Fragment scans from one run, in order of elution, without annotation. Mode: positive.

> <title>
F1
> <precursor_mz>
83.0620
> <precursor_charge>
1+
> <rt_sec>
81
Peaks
76.766,37.5;72.028,91.4;70.516,40.0;60.315,41.7;56.050,100.0;55.158,35.0;53.454,34.4

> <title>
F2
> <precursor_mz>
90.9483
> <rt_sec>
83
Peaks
79.019,19.8;72.938,8.7;70.013,13.4;56.966,100.0

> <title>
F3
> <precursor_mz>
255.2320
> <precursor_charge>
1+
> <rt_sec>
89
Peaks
255.232,6.3;236.939,14.1;231.933,23.0;213.923,100.0;203.939,4.6;201.923,7.1;195.913,6.7;183.912,16.2;
169.933,8.7;55.935,6.3

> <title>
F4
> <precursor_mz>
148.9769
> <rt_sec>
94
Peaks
121.028,98.9;92.062,31.1;84.960,100.0;69.959,23.5

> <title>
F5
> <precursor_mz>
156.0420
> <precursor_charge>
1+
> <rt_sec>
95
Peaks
156.042,100.0;146.029,5.6;141.959,5.3;132.978,5.7;132.959,9.6;130.063,8.7;128.020,42.4;114.964,10.6;
114.960,6.6;114.949,6.6;113.964,23.9;110.009,8.5;105.004,7.4;100.025,14.8;93.024,4.8;86.993,11.3;
82.014,11.9;74.097,7.0;73.938,7.0;72.938,16.0

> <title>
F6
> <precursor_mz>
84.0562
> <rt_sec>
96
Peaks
84.056,100.0;56.050,9.8

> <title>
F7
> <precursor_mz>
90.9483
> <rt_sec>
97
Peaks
79.019,17.5;72.938,6.7;70.013,9.8;56.966,100.0

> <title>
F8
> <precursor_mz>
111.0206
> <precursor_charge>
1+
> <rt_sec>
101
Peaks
97.010,14.8;88.005,100.0;83.061,5.2;79.019,4.6;79.000,14.0;56.965,5.4

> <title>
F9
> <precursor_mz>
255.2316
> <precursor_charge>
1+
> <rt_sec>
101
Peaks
255.232,6.1;236.938,11.7;231.933,25.6;213.923,100.0;203.939,4.2;201.923,6.1;195.912,7.2;183.912,19.0;
169.933,10.0;55.935,6.3

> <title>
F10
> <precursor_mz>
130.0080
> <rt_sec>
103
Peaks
130.008,6.5;120.024,31.6;102.013,6.8;97.008,100.0;88.953,4.2;78.998,36.7;68.953,4.1;60.987,5.1

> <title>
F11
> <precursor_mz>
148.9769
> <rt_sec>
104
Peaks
136.901,45.8;136.882,49.2;132.043,40.2;121.029,69.5;97.055,40.3;84.960,100.0;58.934,41.0;54.025,37.4

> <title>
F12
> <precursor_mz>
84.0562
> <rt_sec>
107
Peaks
84.056,100.0;62.029,3.6;56.050,14.0

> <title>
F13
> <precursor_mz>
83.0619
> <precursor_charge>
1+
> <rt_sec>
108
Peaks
73.662,41.3;72.028,68.4;64.715,36.6;59.504,39.2;56.050,100.0;55.464,41.7;54.462,37.2;54.453,41.9

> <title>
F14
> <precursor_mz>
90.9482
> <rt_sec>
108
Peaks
79.019,28.3;72.938,5.8;70.013,16.3;56.966,100.0

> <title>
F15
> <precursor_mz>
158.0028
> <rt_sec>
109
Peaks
158.003,4.7;139.963,6.0;129.979,10.3;125.003,100.0;111.969,44.4;106.992,78.1;97.008,15.2;95.974,7.5;
78.998,11.5;70.942,5.1

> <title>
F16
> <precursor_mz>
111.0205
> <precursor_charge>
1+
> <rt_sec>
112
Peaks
106.004,4.6;97.010,20.7;88.005,100.0;83.061,4.4;79.000,12.6;69.045,4.1;56.965,6.2

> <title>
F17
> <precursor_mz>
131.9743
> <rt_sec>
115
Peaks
122.020,100.0;104.009,7.5;99.004,40.5;97.008,4.5;90.904,10.7;80.993,5.0

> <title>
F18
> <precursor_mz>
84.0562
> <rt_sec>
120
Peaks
84.056,100.0;79.990,3.4;72.029,4.7;66.997,4.0;56.050,12.2

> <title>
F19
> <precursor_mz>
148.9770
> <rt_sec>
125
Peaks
121.029,75.8;94.001,25.7;84.960,100.0

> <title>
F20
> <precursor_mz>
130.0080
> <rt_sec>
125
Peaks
130.008,9.1;125.003,4.1;120.024,27.4;102.014,6.0;97.008,100.0;88.953,4.0;78.998,33.6;68.953,7.1

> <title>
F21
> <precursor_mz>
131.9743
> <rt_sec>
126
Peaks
122.020,100.0;104.009,9.6;99.004,39.2;97.008,4.0;90.904,9.4;80.993,9.1

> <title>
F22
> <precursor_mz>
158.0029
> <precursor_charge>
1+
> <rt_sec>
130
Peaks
158.003,4.2;139.963,5.7;129.979,11.3;125.003,100.0;111.969,50.1;106.992,66.7;97.008,18.8;95.974,5.6;
78.998,12.2;70.942,6.5

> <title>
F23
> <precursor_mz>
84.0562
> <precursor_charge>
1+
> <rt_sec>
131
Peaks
84.056,100.0;76.002,4.3;72.029,6.0;56.050,8.8

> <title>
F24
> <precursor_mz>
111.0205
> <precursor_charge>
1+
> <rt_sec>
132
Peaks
97.010,20.3;88.005,100.0;83.061,4.4;79.018,4.7;78.999,8.9;56.965,4.5

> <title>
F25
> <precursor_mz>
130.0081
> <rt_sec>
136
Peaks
130.008,6.7;120.024,34.6;102.022,5.2;102.014,7.3;97.008,100.0;88.953,4.5;78.998,37.2;68.953,9.9

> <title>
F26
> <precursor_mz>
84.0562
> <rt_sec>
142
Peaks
84.056,100.0;72.029,7.0;56.050,6.1

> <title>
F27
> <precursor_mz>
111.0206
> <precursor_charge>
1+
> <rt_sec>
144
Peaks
97.010,15.4;88.005,100.0;79.019,5.2;79.000,12.4;56.965,5.0

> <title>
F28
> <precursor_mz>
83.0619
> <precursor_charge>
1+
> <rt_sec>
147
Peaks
78.846,34.3;72.530,54.9;72.028,62.3;63.122,41.2;57.853,44.2;56.050,100.0;53.056,44.7

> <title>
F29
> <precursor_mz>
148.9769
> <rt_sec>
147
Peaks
135.883,29.1;131.121,24.5;121.029,59.0;115.863,27.0;97.041,33.4;84.960,100.0;56.035,24.5

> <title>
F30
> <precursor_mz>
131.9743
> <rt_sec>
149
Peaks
122.020,100.0;104.009,10.6;99.004,44.9;97.008,4.7;90.904,8.4;80.993,12.3

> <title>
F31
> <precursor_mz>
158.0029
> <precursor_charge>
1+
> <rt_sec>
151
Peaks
139.963,6.4;129.979,11.2;125.003,100.0;111.969,47.6;106.992,70.0;97.008,14.7;95.974,7.0;78.998,11.4;
70.943,4.9

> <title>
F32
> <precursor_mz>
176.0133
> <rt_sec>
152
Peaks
176.014,20.1;158.003,57.8;130.017,4.3;125.003,100.0;122.019,4.6;106.992,75.8;97.008,12.8;78.998,8.5

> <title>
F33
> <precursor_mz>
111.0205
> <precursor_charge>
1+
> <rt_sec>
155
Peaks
106.005,5.6;101.026,4.2;97.010,16.3;88.005,100.0;79.019,7.8;79.000,9.1;70.013,6.9;56.966,7.0

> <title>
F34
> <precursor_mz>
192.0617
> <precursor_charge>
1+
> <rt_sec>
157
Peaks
146.030,9.8;128.020,100.0;119.026,4.3;110.009,27.2;100.025,5.9;98.130,4.5;84.960,4.6;50.928,4.3

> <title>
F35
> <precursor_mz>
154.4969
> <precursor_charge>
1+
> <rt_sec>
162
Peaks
136.953,7.9;135.945,29.5;131.974,30.4;131.020,16.8;130.017,14.5;128.979,12.7;125.961,6.2;119.973,23.7;
118.943,11.7;113.964,100.0;113.010,4.2;109.959,4.6;109.102,4.8;107.951,6.4;102.022,6.1;90.948,23.1;
74.953,5.5;72.938,41.8;56.966,4.6;55.935,6.4

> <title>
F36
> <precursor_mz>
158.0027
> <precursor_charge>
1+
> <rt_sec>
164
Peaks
158.003,4.3;139.963,5.1;130.017,11.2;129.979,10.1;125.003,100.0;112.007,4.4;111.969,51.3;106.992,69.6;
97.008,17.0;95.974,7.5;84.960,20.9;78.998,11.0;70.942,5.6;56.965,5.0

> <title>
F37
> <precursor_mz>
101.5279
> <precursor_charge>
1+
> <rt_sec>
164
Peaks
88.024,7.2;79.019,81.3;70.013,48.8;61.008,7.2;56.966,100.0

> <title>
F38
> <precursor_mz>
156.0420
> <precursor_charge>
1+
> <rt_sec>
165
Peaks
156.042,69.7;146.030,12.7;132.999,7.0;130.063,7.0;128.019,100.0;118.035,7.4;113.964,4.7;110.072,12.3;
110.009,28.8;105.004,13.6;100.025,33.1;86.993,19.4;82.014,23.8;74.097,4.4;68.983,13.6

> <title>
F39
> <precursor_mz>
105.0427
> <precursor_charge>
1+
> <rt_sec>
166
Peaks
86.993,100.0;84.960,10.2;69.068,7.1;68.983,72.3;57.024,6.2

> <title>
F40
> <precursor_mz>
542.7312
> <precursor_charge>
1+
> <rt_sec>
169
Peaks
290.847,34.1;206.886,92.0;122.925,100.0

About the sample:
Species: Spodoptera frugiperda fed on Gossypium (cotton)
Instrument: Q Exactive
Preparation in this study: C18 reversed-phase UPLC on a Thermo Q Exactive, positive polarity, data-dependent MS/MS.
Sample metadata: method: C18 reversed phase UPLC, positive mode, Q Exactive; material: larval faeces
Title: Massive Cotton pos gutcontent faeces
